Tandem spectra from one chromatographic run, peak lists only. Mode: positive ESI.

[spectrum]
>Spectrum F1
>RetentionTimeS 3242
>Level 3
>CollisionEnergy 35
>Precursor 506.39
#mz	Height
162.9511	3
311.4016	3
447.3946	100

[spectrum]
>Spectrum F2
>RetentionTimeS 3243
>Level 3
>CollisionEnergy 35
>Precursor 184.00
#mz	Height
85.8344	100
124.7450	61
165.9790	21

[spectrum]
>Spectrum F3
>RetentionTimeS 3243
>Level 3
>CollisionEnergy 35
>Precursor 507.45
#mz	Height
156.0598	4
163.0167	2
267.0277	2
268.3188	3
269.4165	3
278.8862	4
312.5193	15
340.9910	4
427.4664	3
445.8270	8
448.1904	100

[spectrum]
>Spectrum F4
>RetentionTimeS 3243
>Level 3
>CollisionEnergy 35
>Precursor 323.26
#mz	Height
132.9505	9
137.1952	6
148.9164	8
151.3425	10
160.9957	79
197.1151	8
199.0507	27
230.9462	5
247.3036	5
263.0379	5
291.1961	100
295.3105	24
305.1395	20
308.1922	13

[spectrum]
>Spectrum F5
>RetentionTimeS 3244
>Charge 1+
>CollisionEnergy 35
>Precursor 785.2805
#mz	Height
460.3563	8
478.2490	100
479.1568	2
767.3984	4

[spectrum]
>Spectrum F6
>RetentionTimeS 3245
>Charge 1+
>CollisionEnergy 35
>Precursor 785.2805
#mz	Height
298.2363	2
450.1342	2
451.4271	5
460.3755	5
478.2936	47
479.3440	100
484.3083	6
612.0690	12
705.5257	2
707.4520	5
768.2883	10

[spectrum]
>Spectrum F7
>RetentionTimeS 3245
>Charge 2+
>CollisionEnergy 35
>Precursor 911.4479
#mz	Height
505.0146	9
506.2408	9
731.5006	60
800.4941	36
849.3095	30
860.4700	35
962.5145	37
973.3886	22
1091.5111	100
1092.5144	12
1148.4882	8
1171.5752	11
1316.6660	51
1780.3324	13

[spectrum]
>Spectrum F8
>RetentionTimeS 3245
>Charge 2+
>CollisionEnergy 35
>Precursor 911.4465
#mz	Height
509.3052	16
638.4633	13
731.4504	62
849.4583	28
860.4612	28
962.5191	40
973.6636	22
986.7191	100
1050.8596	12
1091.5410	63
1171.2649	16
1298.3468	9
1316.6996	46
1798.7751	11

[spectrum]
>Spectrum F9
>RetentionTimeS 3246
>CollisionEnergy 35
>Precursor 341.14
#mz	Height
137.0558	12
160.9449	7
175.1418	10
183.0555	3
187.0266	3
242.1703	4
266.9809	5
271.2377	3
311.2685	20
323.1802	100

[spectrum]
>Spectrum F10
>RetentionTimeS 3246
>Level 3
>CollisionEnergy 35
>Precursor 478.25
#mz	Height
450.3358	21
460.4256	100

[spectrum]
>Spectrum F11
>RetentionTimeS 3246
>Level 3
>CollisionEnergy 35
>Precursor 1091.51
#mz	Height
569.2190	32
569.8510	17
675.3983	5
762.5670	5
787.2311	15
789.4854	23
849.4725	11
861.4679	15
900.3787	10
918.6064	100
947.4308	5
960.3407	16
1063.6201	6
1073.5278	84

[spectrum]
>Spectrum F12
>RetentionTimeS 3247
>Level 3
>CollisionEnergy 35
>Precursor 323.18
#mz	Height
125.8835	100
137.0226	41
161.2100	64
163.1480	41
174.9942	25
263.0199	25
291.2285	57

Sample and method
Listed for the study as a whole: food metagenome, blank sample
MS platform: LTQ-FT (Thermo Fisher Scientific)
Sample: food: Pork sausage Vienna; organism: food metagenome
Data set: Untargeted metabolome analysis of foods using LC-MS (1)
